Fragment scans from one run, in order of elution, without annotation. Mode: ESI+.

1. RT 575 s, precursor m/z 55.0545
s [>30%]: 55.0546 / 53.0389. m [10-30%]: 53.0026. w [<10%]: 51.0234.

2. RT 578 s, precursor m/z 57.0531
s [>30%]: 57.0531. w [<10%]: 53.0026.

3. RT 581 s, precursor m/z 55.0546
s [>30%]: 55.0545 / 53.0389. m [10-30%]: 53.0025. w [<10%]: 51.0234.

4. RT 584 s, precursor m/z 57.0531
s [>30%]: 57.0531. w [<10%]: 53.0025.

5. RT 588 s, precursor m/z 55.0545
s [>30%]: 55.0545 / 53.0389. m [10-30%]: 53.0025. w [<10%]: 51.0233.

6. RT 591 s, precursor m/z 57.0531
s [>30%]: 57.0531. w [<10%]: 53.0026 / 55.0544.

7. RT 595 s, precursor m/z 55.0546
s [>30%]: 55.0546 / 53.0389. m [10-30%]: 53.0025. w [<10%]: 51.0234.

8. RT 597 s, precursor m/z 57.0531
s [>30%]: 57.0531. w [<10%]: 53.0026.

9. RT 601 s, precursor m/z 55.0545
s [>30%]: 55.0546 / 53.0389. m [10-30%]: 53.0026. w [<10%]: 51.0234 / 51.0384.

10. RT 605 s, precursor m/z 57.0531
s [>30%]: 57.0531. w [<10%]: 53.0026.

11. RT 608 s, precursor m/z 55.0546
s [>30%]: 55.0545 / 53.0389. m [10-30%]: 53.0026. w [<10%]: 51.0233.

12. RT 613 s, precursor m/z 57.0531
s [>30%]: 57.0531. w [<10%]: 53.0025.

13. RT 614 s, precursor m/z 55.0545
s [>30%]: 55.0545 / 53.0389. m [10-30%]: 53.0026. w [<10%]: 51.0233.

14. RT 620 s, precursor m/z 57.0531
s [>30%]: 57.0531. w [<10%]: 53.0026.

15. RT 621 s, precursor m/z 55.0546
s [>30%]: 55.0545 / 53.0389. m [10-30%]: 53.0025. w [<10%]: 52.3079 / 50.4348.

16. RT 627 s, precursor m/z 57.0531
s [>30%]: 57.0531. w [<10%]: 53.0026.

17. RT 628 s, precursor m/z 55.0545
s [>30%]: 55.0546 / 53.0389. m [10-30%]: 53.0026. w [<10%]: 51.0234.

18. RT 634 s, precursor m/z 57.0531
s [>30%]: 57.0531. w [<10%]: 53.0026.

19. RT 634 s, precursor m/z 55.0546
s [>30%]: 55.0546 / 53.0389. m [10-30%]: 53.0026. w [<10%]: 51.0234.

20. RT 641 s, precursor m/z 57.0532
s [>30%]: 57.0531. w [<10%]: 53.0026.

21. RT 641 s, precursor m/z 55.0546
s [>30%]: 55.0546 / 53.0389. m [10-30%]: 53.0025. w [<10%]: 51.0233.

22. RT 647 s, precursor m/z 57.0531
s [>30%]: 57.0531. w [<10%]: 53.0025.

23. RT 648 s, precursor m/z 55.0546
s [>30%]: 55.0545 / 53.0389. m [10-30%]: 53.0026. w [<10%]: 51.0234.

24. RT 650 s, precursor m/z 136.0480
s [>30%]: 91.0542 / 136.0487 / 108.0890. m [10-30%]: 76.9330 / 74.0192 / 119.0486. w [<10%]: 62.9864.

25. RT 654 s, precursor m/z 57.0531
s [>30%]: 57.0531. w [<10%]: 53.0026.

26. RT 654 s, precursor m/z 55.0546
s [>30%]: 55.0546 / 53.0390. m [10-30%]: 53.0026. w [<10%]: 51.0233.

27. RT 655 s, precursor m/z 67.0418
s [>30%]: 65.0387 / 53.0026. m [10-30%]: 51.9990 / 54.4009.

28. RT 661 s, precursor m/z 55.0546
s [>30%]: 55.0546 / 53.0390. m [10-30%]: 53.0026. w [<10%]: 51.0233.

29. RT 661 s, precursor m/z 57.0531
s [>30%]: 57.0531. w [<10%]: 53.0026.

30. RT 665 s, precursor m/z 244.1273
s [>30%]: 198.1852. m [10-30%]: 170.0543 / 188.0650. w [<10%]: 244.1268 / 142.1224 / 86.0962 / 217.0801 / 132.1018 / 57.0700.

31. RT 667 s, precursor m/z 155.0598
s [>30%]: 113.9636 / 131.9743 / 72.9371 / 90.9476. w [<10%]: 108.9584 / 109.0647 / 114.0659 / 109.1014 / 111.0443 / 137.0596.

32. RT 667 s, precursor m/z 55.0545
s [>30%]: 55.0546 / 53.0389. m [10-30%]: 53.0026. w [<10%]: 51.0233.

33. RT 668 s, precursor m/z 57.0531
s [>30%]: 57.0531. w [<10%]: 53.0025.

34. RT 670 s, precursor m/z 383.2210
s [>30%]: 199.1074 / 184.0885 / 154.1144. m [10-30%]: 336.2111 / 229.1372 / 155.0902 / 185.1199 / 141.1110 / 277.1826 / 139.0952.

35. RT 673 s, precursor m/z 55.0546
s [>30%]: 55.0545 / 53.0389. m [10-30%]: 53.0026. w [<10%]: 51.0233.

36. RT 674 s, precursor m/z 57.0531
s [>30%]: 57.0531. w [<10%]: 53.0026.

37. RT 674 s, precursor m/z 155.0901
s [>30%]: 126.0919 / 155.0904 / 113.9636 / 131.9742. m [10-30%]: 72.9371 / 90.9476. w [<10%]: 108.9585 / 98.0779 / 109.1013 / 67.0545.

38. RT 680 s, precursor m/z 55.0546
s [>30%]: 55.0546 / 53.0389. m [10-30%]: 53.0026. w [<10%]: 51.0232.

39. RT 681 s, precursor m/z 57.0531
s [>30%]: 57.0531. w [<10%]: 53.0025.

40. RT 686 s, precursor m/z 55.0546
s [>30%]: 55.0546 / 53.0389. m [10-30%]: 53.0026. w [<10%]: 51.0232.

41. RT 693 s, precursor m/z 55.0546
s [>30%]: 55.0546 / 53.0389. m [10-30%]: 53.0026. w [<10%]: 51.0233.

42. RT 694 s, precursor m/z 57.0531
s [>30%]: 57.0531. w [<10%]: 53.0026.

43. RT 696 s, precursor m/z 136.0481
s [>30%]: 91.0541 / 136.0487. m [10-30%]: 119.0492 / 76.9331 / 76.0549.

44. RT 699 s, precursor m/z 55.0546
s [>30%]: 55.0545 / 53.0389. m [10-30%]: 53.0025. w [<10%]: 51.0232 / 50.0154.

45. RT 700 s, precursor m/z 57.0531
s [>30%]: 57.0531. w [<10%]: 53.0026.

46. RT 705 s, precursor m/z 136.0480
s [>30%]: 91.0541 / 136.0488. m [10-30%]: 65.9525 / 83.9642. w [<10%]: 61.0648.

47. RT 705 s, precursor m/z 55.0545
s [>30%]: 55.0545 / 53.0389. m [10-30%]: 53.0026. w [<10%]: 51.0232.

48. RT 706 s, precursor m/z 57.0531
s [>30%]: 57.0531. w [<10%]: 53.0025.

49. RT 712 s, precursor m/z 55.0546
s [>30%]: 55.0546 / 53.0390. m [10-30%]: 53.0025. w [<10%]: 51.0234.

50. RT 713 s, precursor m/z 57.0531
s [>30%]: 57.0531. w [<10%]: 53.0025.

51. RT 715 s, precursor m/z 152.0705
s [>30%]: 152.0707 / 110.0600. w [<10%]: 134.0600 / 129.0204 / 111.0438 / 77.0218 / 50.8991.

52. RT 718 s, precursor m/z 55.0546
s [>30%]: 55.0546 / 53.0389. m [10-30%]: 53.0026. w [<10%]: 51.0233.

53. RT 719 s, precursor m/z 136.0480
s [>30%]: 91.0542 / 136.0489. m [10-30%]: 119.0491 / 52.9934 / 68.0859.

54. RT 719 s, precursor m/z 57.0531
s [>30%]: 57.0531. w [<10%]: 53.0026.

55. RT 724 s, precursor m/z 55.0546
s [>30%]: 55.0546 / 53.0389. m [10-30%]: 53.0025. w [<10%]: 51.0233.

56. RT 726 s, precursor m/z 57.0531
s [>30%]: 57.0531. w [<10%]: 53.0025.

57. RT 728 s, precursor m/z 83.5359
s [>30%]: 55.0546 / 56.0498. m [10-30%]: 72.0280. w [<10%]: 81.0333.

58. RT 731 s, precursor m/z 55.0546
s [>30%]: 55.0546 / 53.0390. m [10-30%]: 53.0026. w [<10%]: 51.0235.

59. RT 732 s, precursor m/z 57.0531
s [>30%]: 57.0531. w [<10%]: 53.0026.

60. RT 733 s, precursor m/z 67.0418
s [>30%]: 65.0388 / 53.0027. m [10-30%]: 61.1756 / 59.7410 / 58.6245 / 52.6803.

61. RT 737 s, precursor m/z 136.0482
s [>30%]: 91.0542 / 136.0486. m [10-30%]: 108.0521.

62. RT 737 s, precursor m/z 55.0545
s [>30%]: 55.0545 / 53.0389. m [10-30%]: 53.0025. w [<10%]: 51.0232.

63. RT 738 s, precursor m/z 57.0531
s [>30%]: 57.0531. w [<10%]: 53.0026.

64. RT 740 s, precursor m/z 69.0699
s [>30%]: 53.0026. m [10-30%]: 50.2840 / 57.0121 / 54.7509.

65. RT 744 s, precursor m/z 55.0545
s [>30%]: 55.0545 / 53.0389. m [10-30%]: 53.0025. w [<10%]: 51.0231.

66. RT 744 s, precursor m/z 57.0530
s [>30%]: 57.0531. w [<10%]: 53.0025.

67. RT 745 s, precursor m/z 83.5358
s [>30%]: 56.0498 / 55.0545 / 72.0278. m [10-30%]: 81.0331.

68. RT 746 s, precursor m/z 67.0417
s [>30%]: 65.0389. m [10-30%]: 53.0025 / 64.1720 / 61.5120 / 57.4939.

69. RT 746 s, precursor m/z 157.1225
s [>30%]: 115.9641 / 133.9749. m [10-30%]: 74.9375 / 92.9482. w [<10%]: 113.1073 / 105.0730 / 97.0653 / 129.1019 / 64.0581.

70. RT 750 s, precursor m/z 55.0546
s [>30%]: 55.0545 / 53.0389. m [10-30%]: 53.0025. w [<10%]: 51.0233.

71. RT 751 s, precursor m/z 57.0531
s [>30%]: 57.0531. w [<10%]: 53.0026.

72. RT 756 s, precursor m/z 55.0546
s [>30%]: 55.0546 / 53.0389. m [10-30%]: 53.0025. w [<10%]: 51.0234 / 51.1663.

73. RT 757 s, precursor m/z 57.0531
s [>30%]: 57.0531. w [<10%]: 53.0026.

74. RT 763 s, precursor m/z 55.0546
s [>30%]: 55.0545 / 53.0389. m [10-30%]: 53.0026. w [<10%]: 51.0233.

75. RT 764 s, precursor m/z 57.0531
s [>30%]: 57.0531. w [<10%]: 53.0025.

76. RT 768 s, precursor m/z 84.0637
s [>30%]: 56.0497. m [10-30%]: 59.8107 / 59.4542.

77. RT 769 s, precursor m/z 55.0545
s [>30%]: 55.0545 / 53.0389. m [10-30%]: 53.0026. w [<10%]: 51.0233.

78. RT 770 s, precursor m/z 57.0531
s [>30%]: 57.0531. w [<10%]: 53.0025.

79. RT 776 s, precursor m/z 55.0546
s [>30%]: 55.0546 / 53.0390. m [10-30%]: 53.0026. w [<10%]: 51.0234.

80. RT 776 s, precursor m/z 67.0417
s [>30%]: 65.0387. m [10-30%]: 53.0026 / 58.1741 / 55.1010 / 50.3403 / 62.8043 / 50.6974.

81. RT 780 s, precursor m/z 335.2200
s [>30%]: 317.2115 / 299.1992 / 151.1118 / 69.0700 / 92.0786 / 81.0699 / 125.0598 / 139.0752 / 207.1371 / 165.0905.

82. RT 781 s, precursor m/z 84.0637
s [>30%]: 56.0498. m [10-30%]: 52.5664.

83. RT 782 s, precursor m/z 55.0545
s [>30%]: 55.0546 / 53.0389. m [10-30%]: 53.0025. w [<10%]: 51.0233.

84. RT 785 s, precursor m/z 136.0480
s [>30%]: 91.0542 / 136.0486. m [10-30%]: 53.0120 / 73.0108 / 61.9640.

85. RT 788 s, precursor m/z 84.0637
s [>30%]: 56.0498. m [10-30%]: 76.0457.

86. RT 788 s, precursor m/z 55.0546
s [>30%]: 55.0546 / 53.0390. m [10-30%]: 53.0026. w [<10%]: 51.0233.

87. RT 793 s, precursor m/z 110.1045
s [>30%]: 87.0040. m [10-30%]: 96.0092 / 110.1044. w [<10%]: 68.0577 / 77.9986 / 67.0543 / 90.9476 / 108.0275 / 72.9371 / 82.0731.

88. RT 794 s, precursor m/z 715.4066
s [>30%]: 267.0677 / 385.1666 / 367.1563 / 245.0469 / 285.0777 / 349.1462. w [<10%]: 267.0390 / 245.0235 / 227.0380 / 327.1258.

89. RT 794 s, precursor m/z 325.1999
s [>30%]: 325.1981 / 133.1012 / 97.0648 / 151.1120 / 289.1788. m [10-30%]: 109.1013 / 307.1906 / 261.1849 / 271.1697 / 81.0698.

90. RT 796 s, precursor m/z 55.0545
s [>30%]: 55.0545 / 53.0389. m [10-30%]: 53.0025. w [<10%]: 51.0233.

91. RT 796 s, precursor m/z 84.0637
s [>30%]: 56.0498. m [10-30%]: 63.0167.

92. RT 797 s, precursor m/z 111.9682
s [>30%]: 98.0072 / 70.9418 / 89.0019 / 88.9523. m [10-30%]: 106.9630 / 107.0125. w [<10%]: 111.9681 / 97.0094 / 88.0041 / 110.0251.

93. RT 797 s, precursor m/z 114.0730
s [>30%]: 72.9371 / 90.9476. w [<10%]: 91.0573 / 108.9582 / 73.0468 / 86.0712 / 72.0808 / 55.9346.

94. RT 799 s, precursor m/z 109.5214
s [>30%]: 87.0040. m [10-30%]: 96.0093. w [<10%]: 77.9986 / 72.9371 / 67.0543 / 86.0063 / 90.9475 / 95.0116 / 68.9935.

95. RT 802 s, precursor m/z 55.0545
s [>30%]: 55.0545 / 53.0389. m [10-30%]: 53.0025. w [<10%]: 52.4761.

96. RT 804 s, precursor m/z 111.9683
s [>30%]: 98.0072 / 89.0018 / 70.9419 / 88.9523. m [10-30%]: 107.0125. w [<10%]: 106.9629 / 97.0095 / 111.9683 / 110.0254 / 88.0040.

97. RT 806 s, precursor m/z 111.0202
s [>30%]: 97.0095 / 88.0041. m [10-30%]: 87.0040 / 106.0149. w [<10%]: 96.0090 / 109.0276 / 57.9350 / 55.0545 / 78.9987 / 90.9476.

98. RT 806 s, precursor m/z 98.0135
s [>30%]: 87.0041 / 72.9372 / 56.9425. m [10-30%]: 96.0092 / 90.9476. w [<10%]: 55.9347 / 70.0653.

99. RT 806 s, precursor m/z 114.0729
s [>30%]: 72.9371 / 90.9476. w [<10%]: 91.0573 / 108.9583 / 86.0713 / 73.0469 / 72.0808.

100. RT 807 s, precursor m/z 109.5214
s [>30%]: 87.0040. m [10-30%]: 96.0093. w [<10%]: 72.9370 / 77.9985 / 86.0064 / 90.9476 / 67.0543 / 95.0115.

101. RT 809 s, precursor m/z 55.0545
s [>30%]: 55.0545 / 53.0390. m [10-30%]: 53.0026. w [<10%]: 51.0232.

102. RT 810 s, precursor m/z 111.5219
s [>30%]: 97.0095 / 88.0042 / 98.0072 / 89.0019 / 70.9418. m [10-30%]: 88.9523. w [<10%]: 106.0147 / 107.0123 / 109.0275 / 106.9630.

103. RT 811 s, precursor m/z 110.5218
s [>30%]: 87.0040. m [10-30%]: 97.0095 / 88.0041 / 96.0092. w [<10%]: 72.9371 / 77.9985 / 90.9477 / 106.0148 / 108.0275 / 108.9582.

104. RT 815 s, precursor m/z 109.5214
s [>30%]: 87.0041 / 96.0093. w [<10%]: 67.0544 / 86.0063 / 72.9372 / 77.9986 / 90.9478 / 81.0699.

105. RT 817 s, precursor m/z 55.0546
s [>30%]: 55.0546 / 53.0390. m [10-30%]: 53.0026. w [<10%]: 53.0138 / 51.0233.

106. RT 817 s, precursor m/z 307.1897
s [>30%]: 307.1860 / 121.0647 / 289.1790 / 159.0805. m [10-30%]: 135.0804 / 97.1014 / 125.0958 / 271.1692. w [<10%]: 243.1737 / 177.0907.

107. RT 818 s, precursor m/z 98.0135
s [>30%]: 87.0041 / 72.9372 / 56.9426. m [10-30%]: 90.9476 / 96.0094. w [<10%]: 70.0653 / 55.9347 / 57.8977.

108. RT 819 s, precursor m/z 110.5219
s [>30%]: 87.0041 / 97.0096. m [10-30%]: 88.0042 / 96.0093. w [<10%]: 106.0149 / 72.9371 / 90.9476 / 77.9985 / 108.0273 / 108.9585.

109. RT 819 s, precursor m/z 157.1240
s [>30%]: 115.9641 / 133.9747. m [10-30%]: 74.9376 / 92.9481. w [<10%]: 105.0731 / 106.0725 / 134.1075 / 106.0771 / 110.9586 / 133.1043.

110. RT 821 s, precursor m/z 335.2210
s [>30%]: 335.2191 / 317.2103. m [10-30%]: 299.2003. w [<10%]: 273.1854 / 191.1430 / 207.1380 / 163.1118 / 271.2069 / 187.1478 / 71.0856.

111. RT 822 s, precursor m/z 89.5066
s [>30%]: 87.0040 / 72.9371. m [10-30%]: 55.9347 / 72.0808. w [<10%]: 74.9975 / 77.9987 / 72.0445 / 71.9293 / 71.9403 / 84.0029.

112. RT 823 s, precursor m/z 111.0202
s [>30%]: 97.0095 / 88.0042. m [10-30%]: 106.0148 / 87.0041. w [<10%]: 109.0278 / 78.9987 / 55.0546 / 70.0651 / 96.0092 / 57.9350.

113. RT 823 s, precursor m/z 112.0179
s [>30%]: 98.0072 / 89.0019. m [10-30%]: 70.9419 / 88.9524. w [<10%]: 107.0126 / 88.0042 / 110.0254 / 97.0095 / 106.9631 / 59.9305.

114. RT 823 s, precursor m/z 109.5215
s [>30%]: 87.0040 / 96.0093. w [<10%]: 77.9986 / 86.0063 / 72.9371 / 90.9475 / 67.0544 / 93.0040.

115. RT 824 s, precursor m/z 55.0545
s [>30%]: 55.0545 / 53.0389. m [10-30%]: 53.0026. w [<10%]: 51.0233.

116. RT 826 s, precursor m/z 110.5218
s [>30%]: 87.0040 / 97.0095 / 88.0041 / 96.0093. w [<10%]: 106.0148 / 90.9476 / 72.9372 / 77.9984 / 108.9583 / 108.0272.

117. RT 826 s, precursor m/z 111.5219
s [>30%]: 97.0095 / 88.0042 / 98.0072 / 89.0019. m [10-30%]: 70.9419 / 106.0148. w [<10%]: 107.0124 / 88.9524 / 70.0652 / 109.0276.

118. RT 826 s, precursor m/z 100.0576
s [>30%]: 77.0417 / 93.0366. m [10-30%]: 79.0210 / 100.0577 / 59.0314 / 75.0261 / 61.0107. w [<10%]: 95.0158 / 62.9899 / 81.0002.

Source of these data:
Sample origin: Homo sapiens
Run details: material: breast milk; method: LC-MS/MS positive, data-dependent MS2 setting IE1
Dataset: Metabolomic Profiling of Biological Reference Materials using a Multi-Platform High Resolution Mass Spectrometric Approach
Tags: Metabolomics, Biofluid
MassIVE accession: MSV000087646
